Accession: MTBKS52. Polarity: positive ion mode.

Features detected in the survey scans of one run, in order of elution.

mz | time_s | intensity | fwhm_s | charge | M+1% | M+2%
100.513 | 175 | 6.8e0 | 6 | - | - | -
186.957 | 176 | 2.8e1 | 15 | - | - | -
135.102 | 176 | 2.4e1 | 3 | - | - | -
319.142 | 177 | 4.1e1 | 3 | - | - | -
335.110 | 177 | 2.0e1 | 2 | - | - | -
202.954 | 177 | 8.1e0 | 4 | - | - | -
141.959 | 178 | 5.3e1 | 7 | - | - | -
117.940 | 178 | 1.2e1 | 7 | - | - | -
236.944 | 178 | 7.2e0 | 7 | - | - | -
157.023 | 178 | 6.1e0 | 3 | - | - | -
145.930 | 179 | 1.4e1 | 7 | - | - | -
102.089 | 180 | 1.3e1 | 5 | - | - | -
114.975 | 182 | 1.2e1 | 6 | - | - | -
111.021 | 182 | 2.5e1 | 20 | - | - | -
111.016 | 183 | 1.7e1 | 5 | - | - | -
171.995 | 183 | 7.1e0 | 6 | - | - | -
143.965 | 184 | 6.1e0 | 9 | - | - | -
169.972 | 186 | 7.0e0 | 6 | - | - | -
115.960 | 186 | 7.1e0 | 4 | - | - | -
131.975 | 186 | 6.1e0 | 4 | - | - | -
235.145 | 187 | 4.5e1 | 3 | - | - | -
112.014 | 187 | 9.1e0 | 4 | - | - | -
116.067 | 187 | 6.1e0 | 7 | - | - | -
143.959 | 187 | 8.0e0 | 5 | - | - | -
274.173 | 187 | 7.2e0 | 3 | - | - | -
139.963 | 187 | 7.1e0 | 4 | - | - | -
117.963 | 188 | 7.1e0 | 5 | - | - | -
757.164 | 188 | 2.2e1 | 4 | - | - | -
114.975 | 188 | 1.1e1 | 5 | - | - | -
102.020 | 189 | 7.1e0 | 4 | - | - | -
111.014 | 189 | 1.4e1 | 3 | - | - | -
700.157 | 190 | 5.1e1 | 3 | - | - | -
145.933 | 190 | 1.1e1 | 6 | - | - | -
110.017 | 190 | 1.0e1 | 11 | - | - | -
887.210 | 190 | 8.1e0 | 5 | - | - | -
171.996 | 191 | 6.8e0 | 4 | - | - | -
141.960 | 192 | 4.3e1 | 16 | - | - | -
229.155 | 192 | 2.2e1 | 4 | - | - | -
130.004 | 192 | 1.4e1 | 5 | - | - | -
130.062 | 192 | 2.1e1 | 3 | - | - | -
146.062 | 193 | 4.8e1 | 2 | - | - | -
144.082 | 193 | 6.1e0 | 4 | - | - | -
406.128 | 194 | 2.7e1 | 4 | - | - | -
174.089 | 194 | 1.3e1 | 4 | - | - | -
111.022 | 194 | 2.4e1 | 7 | - | - | -
407.137 | 194 | 9.1e0 | 4 | - | - | -
169.975 | 196 | 1.2e1 | 5 | - | - | -
143.970 | 196 | 6.1e0 | 4 | - | - | -
128.953 | 196 | 5.4e1 | 35 | - | - | -
728.195 | 196 | 6.1e0 | 7 | - | - | -
562.234 | 197 | 4.2e1 | 4 | - | - | -
115.964 | 197 | 1.2e1 | 4 | - | - | -
596.111 | 197 | 1.1e1 | 4 | 1 | 27 | -
112.966 | 199 | 1.4e1 | 5 | - | - | -
159.956 | 199 | 9.1e0 | 6 | - | - | -
100.507 | 199 | 7.1e0 | 5 | - | - | -
130.968 | 199 | 5.2e1 | 104 | - | - | -
111.020 | 199 | 2.6e1 | 25 | - | - | -
158.001 | 200 | 2.6e1 | 6 | - | - | -
171.064 | 200 | 2.4e1 | 4 | - | - | -
277.115 | 200 | 1.7e1 | 3 | - | - | -
139.020 | 200 | 7.1e0 | 6 | - | - | -
100.510 | 201 | 9.0e0 | 4 | - | - | -
730.154 | 202 | 1.8e1 | 3 | - | - | -
114.090 | 203 | 1.2e1 | 3 | - | - | -
102.091 | 203 | 1.2e1 | 11 | - | - | -
111.982 | 203 | 1.2e1 | 6 | - | - | -
190.054 | 203 | 1.0e1 | 3 | - | - | -
599.152 | 204 | 2.0e1 | 5 | - | - | -
158.002 | 204 | 2.8e1 | 6 | - | - | -
114.972 | 205 | 1.3e1 | 7 | - | - | -
186.956 | 205 | 2.7e1 | 7 | - | - | -
158.006 | 206 | 2.6e1 | 5 | - | - | -
141.959 | 207 | 4.4e1 | 11 | - | - | -
130.004 | 207 | 1.0e1 | 9 | - | - | -
112.014 | 208 | 1.0e1 | 8 | - | - | -
141.962 | 209 | 4.2e1 | 6 | - | - | -
102.010 | 209 | 9.1e0 | 4 | - | - | -
117.933 | 209 | 9.1e0 | 5 | - | - | -
436.161 | 210 | 1.6e1 | 4 | - | - | -
159.963 | 210 | 1.1e1 | 3 | - | - | -
111.980 | 210 | 1.7e1 | 3 | - | - | -
145.929 | 210 | 1.2e1 | 10 | - | - | -
117.938 | 210 | 8.0e0 | 6 | - | - | -
158.001 | 211 | 3.1e1 | 4 | - | - | -
182.981 | 212 | 1.0e1 | 3 | - | - | -
102.089 | 212 | 1.0e1 | 7 | - | - | -
143.034 | 213 | 9.1e0 | 3 | - | - | -
154.998 | 213 | 1.1e1 | 5 | - | - | -
334.033 | 214 | 4.2e1 | 3 | - | - | -
743.201 | 214 | 1.9e1 | 3 | - | - | -
186.958 | 215 | 2.1e1 | 3 | - | - | -
102.096 | 216 | 1.3e1 | 4 | - | - | -
295.134 | 216 | 3.8e1 | 3 | - | - | -
245.191 | 216 | 1.2e1 | 3 | - | - | -
117.928 | 216 | 7.3e0 | 7 | - | - | -
141.959 | 217 | 4.0e1 | 7 | - | - | -
1215.193 | 217 | 2.5e1 | 2 | - | - | -
436.173 | 217 | 5.3e1 | 9 | - | - | -
603.125 | 217 | 2.6e1 | 3 | - | - | -
597.133 | 217 | 1.8e1 | 3 | - | - | -
683.058 | 217 | 9.1e0 | 5 | - | - | -
694.067 | 218 | 2.9e1 | 4 | - | - | -
645.115 | 218 | 8.1e0 | 3 | - | - | -
579.118 | 218 | 5.1e1 | 5 | - | - | -
438.188 | 219 | 3.9e1 | 2 | - | - | -
629.130 | 219 | 1.0e1 | 4 | - | - | -
186.961 | 220 | 3.0e1 | 5 | - | - | -
112.021 | 220 | 1.0e1 | 4 | - | - | -
128.954 | 220 | 4.3e1 | 7 | - | - | -
102.090 | 220 | 1.4e1 | 4 | - | - | -
145.931 | 221 | 1.3e1 | 5 | - | - | -
186.957 | 222 | 2.8e1 | 5 | - | - | -
141.961 | 223 | 4.6e1 | 13 | - | - | -
111.983 | 223 | 1.8e1 | 7 | - | - | -
112.016 | 223 | 9.1e0 | 2 | - | - | -
565.171 | 223 | 6.1e0 | 3 | - | - | -
147.044 | 223 | 2.4e1 | 3 | - | - | -
102.011 | 223 | 1.2e1 | 4 | - | - | -
112.966 | 223 | 1.1e1 | 3 | - | - | -
130.014 | 224 | 1.0e1 | 4 | - | - | -
102.089 | 226 | 8.1e0 | 3 | - | - | -
149.023 | 226 | 6.7e0 | 6 | - | - | -
111.021 | 227 | 3.1e1 | 10 | - | - | -
169.974 | 227 | 1.2e1 | 6 | - | - | -
265.155 | 227 | 4.3e1 | 3 | - | - | -
143.966 | 228 | 6.1e0 | 5 | - | - | -
680.054 | 228 | 5.4e1 | 3 | - | - | -
603.124 | 228 | 4.8e1 | 6 | - | - | -
406.171 | 228 | 3.7e1 | 4 | - | - | -
600.097 | 228 | 1.6e1 | 2 | - | - | -
634.550 | 228 | 1.6e1 | 5 | - | - | -
681.064 | 229 | 5.4e1 | 4 | - | - | -
102.094 | 229 | 1.1e1 | 4 | - | - | -
186.953 | 230 | 2.2e1 | 3 | - | - | -
159.966 | 230 | 7.1e0 | 4 | - | - | -
156.963 | 230 | 6.4e0 | 4 | - | - | -
130.967 | 230 | 4.9e1 | 7 | - | - | -
388.250 | 230 | 2.3e1 | 3 | - | - | -
110.016 | 230 | 1.1e1 | 4 | - | - | -
130.010 | 231 | 1.2e1 | 4 | - | - | -
406.166 | 232 | 4.1e1 | 5 | - | - | -
604.115 | 232 | 1.7e1 | 5 | - | - | -
102.090 | 232 | 1.5e1 | 7 | - | - | -
586.115 | 232 | 7.4e0 | 4 | - | - | -
116.976 | 232 | 6.1e0 | 4 | - | - | -
1183.244 | 233 | 1.0e1 | 4 | - | - | -
171.996 | 233 | 6.1e0 | 2 | - | - | -
548.125 | 233 | 1.9e1 | 4 | - | - | -
675.071 | 233 | 1.1e1 | 3 | - | - | -
112.012 | 233 | 1.1e1 | 4 | - | - | -
593.112 | 234 | 1.3e1 | 2 | - | - | -
110.020 | 234 | 1.3e1 | 3 | - | - | -
328.037 | 234 | 2.0e1 | 4 | - | - | -
304.010 | 234 | 1.4e1 | 2 | - | - | -
723.086 | 235 | 3.0e1 | 3 | 1 | 43 | -
636.087 | 235 | 7.1e0 | 3 | - | - | -
725.069 | 236 | 8.1e0 | 5 | - | - | -
401.170 | 236 | 7.1e0 | 4 | - | - | -
141.963 | 237 | 3.7e1 | 5 | - | - | -
663.078 | 237 | 1.2e1 | 4 | - | - | -
142.961 | 237 | 8.1e0 | 3 | - | - | -
179.073 | 237 | 7.1e0 | 5 | - | - | -
115.968 | 238 | 1.2e1 | 7 | - | - | -
110.018 | 238 | 1.0e1 | 7 | - | - | -
757.219 | 238 | 1.7e1 | 4 | - | - | -
158.004 | 239 | 3.0e1 | 3 | - | - | -
141.959 | 239 | 4.5e1 | 6 | - | - | -
114.971 | 239 | 1.1e1 | 6 | - | - | -
291.176 | 240 | 3.2e1 | 3 | - | - | -
582.134 | 240 | 1.8e1 | 2 | - | - | -
583.153 | 240 | 8.1e0 | 4 | - | - | -
142.972 | 240 | 7.1e0 | 4 | - | - | -
186.956 | 241 | 2.6e1 | 4 | - | - | -
102.090 | 241 | 9.1e0 | 7 | - | - | -
141.962 | 242 | 4.3e1 | 3 | - | - | -
209.152 | 242 | 2.0e1 | 4 | - | - | -
102.013 | 242 | 1.5e1 | 5 | - | - | -
158.000 | 242 | 2.2e1 | 8 | - | - | -
652.802 | 243 | 5.5e1 | 3 | - | - | -
130.006 | 243 | 1.1e1 | 8 | - | - | -
128.951 | 243 | 4.1e1 | 27 | - | - | -
111.985 | 243 | 1.0e1 | 3 | - | - | -
592.601 | 244 | 3.7e1 | 3 | - | - | -
1185.228 | 244 | 3.5e1 | 2 | - | - | -
143.045 | 244 | 6.1e0 | 4 | - | - | -
588.131 | 245 | 2.6e1 | 2 | - | - | -
660.089 | 245 | 1.1e1 | 3 | - | - | -
727.198 | 246 | 5.3e1 | 3 | - | - | -
958.133 | 246 | 2.1e1 | 3 | - | - | -
1294.171 | 246 | 2.9e1 | 3 | - | - | -
581.149 | 247 | 2.3e1 | 3 | - | - | -
353.053 | 247 | 8.0e0 | 5 | - | - | -
194.505 | 247 | 9.0e0 | 4 | - | - | -
112.957 | 248 | 6.1e0 | 4 | - | - | -
448.096 | 248 | 5.5e1 | 3 | - | - | -
151.040 | 248 | 2.9e1 | 3 | - | - | -
130.008 | 248 | 8.1e0 | 4 | - | - | -
158.004 | 249 | 2.4e1 | 4 | - | - | -
159.106 | 249 | 1.3e1 | 4 | - | - | -
587.127 | 250 | 3.9e1 | 5 | - | - | -
773.197 | 250 | 1.3e1 | 4 | - | - | -
618.058 | 251 | 5.2e1 | 3 | - | - | -
592.104 | 251 | 3.4e1 | 3 | - | - | -
310.037 | 251 | 2.0e1 | 4 | - | - | -
664.065 | 251 | 3.0e1 | 4 | - | - | -
130.005 | 253 | 1.3e1 | 8 | - | - | -
139.981 | 253 | 8.1e0 | 5 | - | - | -
186.957 | 254 | 2.7e1 | 9 | - | - | -
177.057 | 254 | 2.3e1 | 4 | - | - | -
158.003 | 255 | 3.1e1 | 5 | - | - | -
141.960 | 256 | 3.9e1 | 14 | - | - | -
111.979 | 256 | 1.9e1 | 5 | - | - | -
593.132 | 256 | 9.1e0 | 3 | - | - | -
114.971 | 256 | 9.1e0 | 6 | - | - | -
529.042 | 258 | 2.6e1 | 3 | - | - | -
1243.229 | 258 | 4.4e1 | 3 | - | - | -
139.021 | 258 | 6.1e0 | 5 | - | - | -
577.145 | 260 | 1.9e1 | 3 | - | - | -
100.510 | 260 | 7.1e0 | 5 | - | - | -
340.079 | 260 | 6.1e0 | 3 | - | - | -
137.987 | 260 | 6.1e0 | 4 | - | - | -
111.022 | 260 | 2.9e1 | 5 | - | - | -
102.095 | 261 | 1.3e1 | 4 | - | - | -
130.004 | 261 | 1.1e1 | 8 | - | - | -
171.993 | 261 | 7.8e0 | 3 | - | - | -
110.019 | 261 | 1.4e1 | 9 | - | - | -
128.953 | 262 | 4.5e1 | 28 | - | - | -
111.983 | 262 | 1.5e1 | 7 | - | - | -
114.976 | 262 | 1.0e1 | 4 | - | - | -
102.012 | 263 | 1.2e1 | 6 | - | - | -
779.143 | 263 | 1.0e1 | 4 | - | - | -
197.082 | 264 | 2.6e1 | 3 | - | - | -
105.034 | 264 | 2.0e1 | 3 | - | - | -
811.118 | 264 | 3.3e1 | 3 | - | - | -
147.044 | 264 | 1.6e1 | 3 | - | - | -
484.234 | 265 | 4.6e1 | 4 | - | - | -
667.063 | 265 | 9.1e0 | 3 | - | - | -
840.115 | 265 | 3.9e1 | 5 | - | - | -
820.200 | 265 | 2.8e1 | 3 | - | - | -
664.069 | 265 | 2.8e1 | 5 | 1 | 68 | -
805.195 | 265 | 7.1e0 | 6 | - | - | -
843.116 | 266 | 2.4e1 | 3 | - | - | -
182.982 | 266 | 8.1e0 | 2 | - | - | -
785.190 | 266 | 3.4e1 | 3 | - | - | -
647.160 | 266 | 2.2e1 | 4 | - | - | -
623.111 | 266 | 2.1e1 | 3 | - | - | -
141.962 | 268 | 4.4e1 | 11 | - | - | -
186.956 | 268 | 2.6e1 | 18 | - | - | -
469.233 | 268 | 1.3e1 | 2 | - | - | -
804.424 | 268 | 8.9e0 | 4 | - | - | -
579.172 | 269 | 4.9e1 | 3 | - | - | -
737.058 | 269 | 2.9e1 | 4 | 3 | 72 | -
611.162 | 269 | 2.3e1 | 4 | - | - | -
112.018 | 269 | 1.3e1 | 5 | - | - | -
736.739 | 270 | 1.9e1 | 5 | - | - | -
114.973 | 270 | 1.5e1 | 5 | - | - | -
130.008 | 271 | 1.4e1 | 6 | - | - | -
110.017 | 271 | 1.3e1 | 8 | - | - | -
130.967 | 272 | 5.2e1 | 45 | - | - | -
801.221 | 272 | 4.3e1 | 3 | - | - | -
654.127 | 272 | 2.1e1 | 4 | - | - | -
596.162 | 272 | 2.9e1 | 6 | - | - | -
716.151 | 272 | 2.2e1 | 5 | - | - | -
625.160 | 273 | 5.1e1 | 3 | - | - | -
279.170 | 273 | 4.3e1 | 3 | - | - | -
653.132 | 273 | 3.9e1 | 3 | - | - | -
596.172 | 273 | 3.3e1 | 7 | - | - | -
682.135 | 273 | 3.1e1 | 3 | - | - | -
143.041 | 273 | 1.1e1 | 5 | - | - | -
699.157 | 273 | 9.1e0 | 2 | - | - | -
110.021 | 274 | 1.5e1 | 11 | - | - | -
962.291 | 275 | 2.2e1 | 3 | - | - | -
241.886 | 275 | 6.1e0 | 5 | - | - | -
111.021 | 276 | 3.8e1 | 5 | - | - | -
611.144 | 276 | 2.2e1 | 2 | - | - | -
236.945 | 276 | 7.1e0 | 4 | - | - | -
112.014 | 277 | 1.9e1 | 16 | - | - | -
158.005 | 277 | 2.7e1 | 4 | - | - | -
111.979 | 277 | 1.9e1 | 6 | - | - | -
128.951 | 278 | 4.6e1 | 6 | - | - | -
581.147 | 278 | 2.0e1 | 5 | - | - | -
100.506 | 278 | 1.3e1 | 7 | - | - | -
143.043 | 278 | 1.1e1 | 6 | - | - | -
171.996 | 278 | 1.1e1 | 8 | - | - | -
596.165 | 279 | 2.1e1 | 4 | - | - | -
154.998 | 279 | 1.8e1 | 6 | - | - | -
137.057 | 279 | 1.6e1 | 3 | - | - | -
141.958 | 280 | 4.6e1 | 11 | - | - | -
543.174 | 280 | 3.3e1 | 3 | - | - | -
102.091 | 280 | 1.2e1 | 6 | - | - | -
594.161 | 280 | 2.8e1 | 3 | - | - | -
141.961 | 281 | 5.0e1 | 14 | - | - | -
758.197 | 281 | 4.5e1 | 3 | - | - | -
565.159 | 281 | 1.1e1 | 12 | - | - | -
159.962 | 282 | 1.1e1 | 3 | - | - | -
464.120 | 283 | 4.7e1 | 3 | - | - | -
595.155 | 283 | 4.1e1 | 5 | - | - | -
110.016 | 283 | 1.6e1 | 7 | - | - | -
403.134 | 283 | 8.1e0 | 3 | - | - | -
128.955 | 284 | 3.8e1 | 6 | - | - | -
186.959 | 284 | 3.1e1 | 9 | - | - | -
263.094 | 284 | 2.4e1 | 3 | - | - | -
130.009 | 285 | 2.0e1 | 8 | - | - | -
655.182 | 286 | 4.1e1 | 4 | - | - | -
112.018 | 286 | 1.9e1 | 7 | - | - | -
114.970 | 286 | 1.0e1 | 9 | - | - | -
102.013 | 287 | 1.7e1 | 11 | - | - | -
111.984 | 287 | 1.6e1 | 9 | - | - | -
112.955 | 287 | 1.2e1 | 3 | - | - | -
128.952 | 287 | 4.8e1 | 13 | - | - | -
117.936 | 287 | 7.1e0 | 4 | - | - | -
115.968 | 288 | 1.5e1 | 12 | - | - | -
116.976 | 288 | 7.1e0 | 5 | - | - | -
498.249 | 288 | 2.8e1 | 3 | - | - | -
112.015 | 289 | 1.7e1 | 16 | - | - | -
100.506 | 289 | 8.1e0 | 15 | - | - | -
111.019 | 289 | 4.6e1 | 34 | - | - | -
156.970 | 289 | 1.0e1 | 6 | - | - | -
901.162 | 290 | 6.1e0 | 5 | - | - | -
839.152 | 291 | 1.2e1 | 5 | - | - | -
678.076 | 291 | 3.1e1 | 5 | - | - | -
428.077 | 291 | 2.4e1 | 3 | - | - | -
148.052 | 291 | 7.1e0 | 4 | - | - | -
854.118 | 292 | 5.2e1 | 4 | - | - | -
800.197 | 292 | 3.6e1 | 3 | - | - | -
815.196 | 292 | 2.8e1 | 4 | 1 | 34 | -
828.154 | 292 | 2.2e1 | 3 | - | - | -
680.089 | 292 | 1.3e1 | 4 | - | - | -
858.137 | 292 | 1.2e1 | 3 | - | - | -
648.082 | 293 | 2.8e1 | 3 | - | - | -
797.665 | 293 | 2.1e1 | 3 | - | - | -
1264.301 | 293 | 8.1e0 | 4 | - | - | -
824.618 | 293 | 1.4e1 | 4 | - | - | -
102.092 | 293 | 1.2e1 | 8 | - | - | -
793.204 | 294 | 4.1e1 | 3 | - | - | -
649.077 | 294 | 2.2e1 | 4 | - | - | -
798.150 | 294 | 2.1e1 | 5 | - | - | -
159.968 | 294 | 1.2e1 | 3 | - | - | -
783.148 | 294 | 1.0e1 | 5 | - | - | -
102.015 | 294 | 1.2e1 | 7 | - | - | -
112.954 | 295 | 1.1e1 | 5 | - | - | -
510.125 | 295 | 1.1e1 | 2 | - | - | -
525.147 | 295 | 1.2e1 | 4 | - | - | -
595.164 | 296 | 4.3e1 | 6 | - | - | -
348.072 | 296 | 1.8e1 | 3 | - | - | -
619.093 | 296 | 6.1e0 | 4 | - | - | -
128.955 | 296 | 4.4e1 | 6 | - | - | -
301.076 | 296 | 2.8e1 | 5 | - | - | -
577.142 | 297 | 3.8e1 | 4 | - | - | -
130.009 | 297 | 1.3e1 | 4 | - | - | -
207.068 | 298 | 5.1e1 | 4 | - | - | -
517.128 | 298 | 1.5e1 | 3 | - | - | -
139.025 | 298 | 7.1e0 | 3 | - | - | -
581.159 | 298 | 1.9e1 | 5 | - | - | -
111.984 | 299 | 2.3e1 | 8 | - | - | -
102.094 | 300 | 1.4e1 | 3 | - | - | -
117.937 | 300 | 1.0e1 | 10 | - | - | -
594.261 | 300 | 1.7e1 | 5 | - | - | -
690.192 | 301 | 5.0e1 | 4 | - | - | -
128.954 | 301 | 4.5e1 | 9 | - | - | -
976.305 | 301 | 1.9e1 | 3 | - | - | -
145.932 | 301 | 9.1e0 | 4 | - | - | -
186.957 | 302 | 3.8e1 | 7 | - | - | -
283.156 | 302 | 9.1e0 | 3 | - | - | -
100.511 | 302 | 8.1e0 | 6 | - | - | -
569.815 | 303 | 1.4e1 | 4 | - | - | -
539.184 | 303 | 1.0e1 | 4 | - | - | -
145.926 | 303 | 9.1e0 | 6 | - | - | -
655.176 | 304 | 4.2e1 | 3 | - | - | -
139.992 | 304 | 8.1e0 | 5 | - | - | -
609.177 | 304 | 5.4e1 | 4 | - | - | -
186.960 | 304 | 4.4e1 | 4 | - | - | -
158.005 | 305 | 2.8e1 | 11 | - | - | -
171.993 | 305 | 1.2e1 | 6 | - | - | -
130.007 | 305 | 1.4e1 | 9 | - | - | -
111.021 | 307 | 4.6e1 | 8 | - | - | -
112.958 | 307 | 1.3e1 | 4 | - | - | -
111.519 | 307 | 8.1e0 | 8 | - | - | -
463.140 | 307 | 6.1e0 | 4 | - | - | -
447.184 | 307 | 2.2e1 | 3 | - | - | -
258.878 | 307 | 6.4e0 | 6 | - | - | -
141.959 | 308 | 4.9e1 | 12 | - | - | -
569.185 | 308 | 3.0e1 | 3 | - | - | -
595.157 | 308 | 2.1e1 | 3 | - | - | -
102.015 | 308 | 1.8e1 | 6 | - | - | -
117.932 | 308 | 7.1e0 | 3 | - | - | -
788.206 | 310 | 1.1e1 | 4 | - | - | -
187.953 | 310 | 6.1e0 | 5 | - | - | -
787.190 | 310 | 2.2e1 | 5 | - | - | -
100.507 | 310 | 1.1e1 | 8 | - | - | -
102.013 | 311 | 1.3e1 | 3 | - | - | -
100.505 | 311 | 7.1e0 | 5 | - | - | -
639.184 | 311 | 5.1e1 | 4 | - | - | -
158.002 | 311 | 3.4e1 | 61 | - | - | -
799.156 | 311 | 2.1e1 | 5 | - | - | -
112.017 | 311 | 2.1e1 | 7 | - | - | -
102.087 | 311 | 8.1e0 | 4 | - | - | -
111.019 | 312 | 4.4e1 | 9 | - | - | -
130.009 | 312 | 1.6e1 | 7 | - | - | -
